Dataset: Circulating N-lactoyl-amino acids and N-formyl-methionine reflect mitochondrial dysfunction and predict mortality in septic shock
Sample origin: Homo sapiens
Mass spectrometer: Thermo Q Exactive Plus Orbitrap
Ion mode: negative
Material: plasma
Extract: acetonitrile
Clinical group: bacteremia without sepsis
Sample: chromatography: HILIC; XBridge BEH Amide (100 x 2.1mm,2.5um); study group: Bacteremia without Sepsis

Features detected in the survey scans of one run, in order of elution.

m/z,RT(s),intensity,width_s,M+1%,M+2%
197.155,87,8.5e5,7,-,-
225.796,87,8.3e5,6,-,-
132.868,87,6.6e5,6,-,-
419.208,87,6.2e5,5,-,-
329.176,87,5.8e5,5,20,-
433.040,87,5.3e5,5,-,-
185.155,87,4.8e5,7,-,-
94.030,87,4.1e5,6,-,-
223.134,87,4.1e5,5,-,-
295.228,87,3.5e5,3,-,-
217.836,87,3.3e5,6,-,-
271.228,87,3.2e5,8,-,-
283.957,87,3.0e5,5,-,-
242.013,87,2.4e5,5,-,-
435.038,87,2.3e5,5,-,-
291.124,87,2.2e5,5,-,-
293.212,87,1.9e5,5,-,-
283.155,87,1.8e5,5,-,-
225.070,87,1.7e5,5,-,-
359.187,87,1.6e5,5,-,-
285.954,87,1.1e5,5,-,-
166.051,87,1.1e5,7,-,-
473.363,87,8.9e4,7,-,-
136.040,87,7.0e4,26,-,-
331.122,87,7.0e4,5,-,-
595.494,87,5.4e4,7,-,-
155.874,88,9.4e5,5,-,-
195.139,88,8.9e5,6,12,-
142.051,88,6.6e5,6,-,-
233.012,88,5.7e5,8,-,-
157.872,88,3.9e5,5,-,-
178.992,88,3.2e5,6,-,-
890.591,88,2.3e5,5,-,-
850.595,88,2.1e5,6,86,-
379.197,88,2.0e5,6,-,-
219.027,88,1.9e5,3,-,-
232.059,88,1.5e5,7,-,-
593.479,88,1.4e5,10,-,-
187.051,88,1.3e5,5,-,-
93.031,88,1.3e5,3,-,-
147.020,88,1.2e5,7,-,-
267.197,88,9.9e4,9,-,-
868.607,90,8.9e5,7,49,24
892.607,90,6.9e5,6,63,25
260.023,90,6.3e5,8,-,-
331.192,90,4.7e5,6,-,-
227.955,90,2.7e5,6,-,-
311.223,90,2.5e5,6,-,-
847.560,90,2.5e5,7,-,-
309.171,90,2.1e5,8,-,-
852.613,90,2.0e5,5,56,-
515.232,90,1.6e5,5,-,-
849.575,90,1.3e5,6,-,-
245.093,90,1.2e5,5,-,-
137.903,90,1.1e5,8,-,-
431.208,91,8.4e5,6,32,-
209.118,91,5.8e5,9,-,-
236.105,91,5.5e5,6,-,-
225.957,91,5.5e5,7,-,-
119.035,91,4.6e5,14,-,-
221.155,91,3.8e5,8,-,-
823.561,91,3.4e5,7,-,-
173.072,91,3.3e5,9,-,-
746.514,91,3.1e5,7,46,-
404.208,91,2.5e5,7,-,-
447.287,91,2.2e5,6,-,-
162.020,91,1.7e5,7,-,-
826.597,91,1.6e5,5,-,-
239.165,91,1.5e5,12,-,-
220.147,91,1.5e5,6,-,-
821.546,91,1.3e5,3,-,-
772.529,91,1.3e5,6,-,-
415.174,91,1.3e5,6,-,-
93.400,91,1.1e5,5,-,-
525.297,91,1.1e5,5,-,-
297.038,91,8.4e4,6,-,-
195.114,91,5.9e4,6,-,-
163.076,92,7.9e5,9,15,-
191.108,92,4.9e5,10,-,-
147.118,92,4.0e5,7,-,-
748.528,92,2.1e5,6,-,-
125.025,92,2.0e5,6,-,-
146.926,92,1.6e5,8,-,-
825.577,92,1.6e5,9,-,-
136.017,92,1.3e5,8,-,-
445.333,92,1.2e5,9,-,-
135.056,92,1.2e5,13,-,-
148.924,92,1.1e5,5,-,-
774.544,92,1.0e5,5,-,-
152.035,92,7.9e4,9,-,-
225.113,92,7.0e4,13,-,-
269.139,92,6.3e4,9,-,-
762.508,93,6.1e5,5,57,26
162.056,93,6.1e5,6,-,-
155.071,93,4.9e5,7,-,-
192.981,93,4.2e5,10,-,-
814.560,93,3.4e5,6,54,-
766.540,93,2.9e5,6,51,-
738.508,93,2.8e5,6,35,-
137.043,93,2.7e5,8,-,-
195.103,93,2.4e5,6,-,-
90.734,93,2.3e5,6,-,-
284.223,93,1.7e5,6,-,-
722.512,93,1.6e5,6,-,-
181.123,93,1.6e5,7,-,-
136.972,93,1.6e5,9,-,-
750.543,93,1.4e5,6,-,-
197.049,93,1.3e5,6,-,-
418.187,93,1.1e5,8,-,-
90.845,93,9.3e4,6,-,-
409.260,93,7.4e4,6,-,-
799.561,94,9.3e5,7,46,-
180.103,94,5.4e5,6,-,-
429.301,94,3.2e5,6,-,-
225.124,94,2.9e5,5,-,-
790.564,94,2.7e5,6,37,28
247.073,94,2.1e5,5,-,-
412.286,94,1.8e5,5,-,-
827.594,94,1.7e5,13,48,-
425.255,94,1.2e5,8,-,-
802.562,94,1.2e5,6,-,-
171.012,94,1.1e5,7,-,-
219.066,94,8.6e4,6,-,-
280.612,94,7.7e4,7,-,-
287.223,94,7.4e4,7,-,-
830.591,94,7.2e4,6,-,-
155.108,95,6.1e5,6,-,-
227.997,95,5.1e5,6,-,-
407.165,95,4.8e5,3,-,-
455.247,95,4.4e5,6,34,-
203.997,95,3.0e5,6,-,-
215.165,95,2.1e5,7,-,-
194.046,95,2.0e5,3,-,-
714.509,95,1.9e5,5,-,-
128.035,95,1.9e5,8,-,-
742.543,95,1.7e5,7,75,-
241.181,95,1.5e5,10,-,-
120.045,95,1.2e5,5,-,-
211.025,95,1.2e5,12,-,-
387.185,95,1.2e5,6,-,-
223.061,95,1.2e5,3,-,-
313.238,95,9.3e4,5,-,-
247.155,95,9.1e4,7,-,-
181.051,95,7.2e4,7,-,-
360.102,97,8.2e5,5,-,-
98.025,97,8.0e5,8,-,-
759.566,97,8.0e5,5,42,-
885.550,97,7.5e5,3,50,-
221.082,97,5.6e5,3,-,-
211.134,97,5.6e5,7,-,-
84.951,97,5.5e5,5,-,-
199.098,97,5.1e5,5,-,-
201.150,97,4.9e5,6,-,-
253.145,97,4.6e5,3,-,-
509.288,97,4.6e5,3,-,-
173.118,97,3.9e5,7,-,-
281.620,97,3.9e5,3,47,-
199.134,97,3.0e5,6,-,-
861.550,97,2.8e5,3,-,-
311.223,97,2.8e5,5,-,-
562.251,97,2.7e5,5,22,-
189.095,97,2.3e5,3,-,-
327.218,97,2.0e5,5,-,-
181.087,97,1.9e5,7,-,-
496.274,97,1.9e5,3,-,-
461.368,97,1.8e5,3,-,-
127.051,97,1.6e5,7,-,-
91.056,97,1.4e5,3,-,-
537.416,97,1.3e5,6,-,-
243.196,97,1.2e5,6,-,-
361.204,97,1.2e5,3,-,-
224.971,97,1.1e5,7,-,-
333.207,97,1.0e5,8,-,-
265.075,97,9.9e4,14,-,-
201.113,97,9.6e4,7,-,-
207.103,97,9.5e4,12,-,-
286.622,97,9.4e4,8,-,-
205.051,97,9.2e4,5,-,-
220.976,97,9.1e4,6,-,-
179.071,97,8.3e4,12,-,-
169.087,97,7.4e4,13,-,-
134.061,97,6.6e4,8,-,-
267.091,97,6.5e4,98,-,-
154.051,97,6.4e4,6,-,-
207.066,97,6.0e4,8,-,-
335.223,97,5.8e4,7,-,-
109.029,97,4.2e4,31,-,-
761.581,98,7.8e5,7,52,14
202.051,98,7.8e5,5,-,-
227.202,98,5.9e5,6,12,-
85.005,98,5.0e5,16,-,-
204.981,98,4.2e5,6,-,-
208.976,98,2.5e5,9,-,-
733.550,98,2.4e5,6,57,-
129.038,98,1.7e5,3,-,-
439.374,98,1.6e5,5,-,-
189.056,98,1.0e5,5,-,-
385.239,98,5.4e4,5,-,-
129.061,99,8.9e5,6,-,-
159.103,99,8.7e5,6,-,-
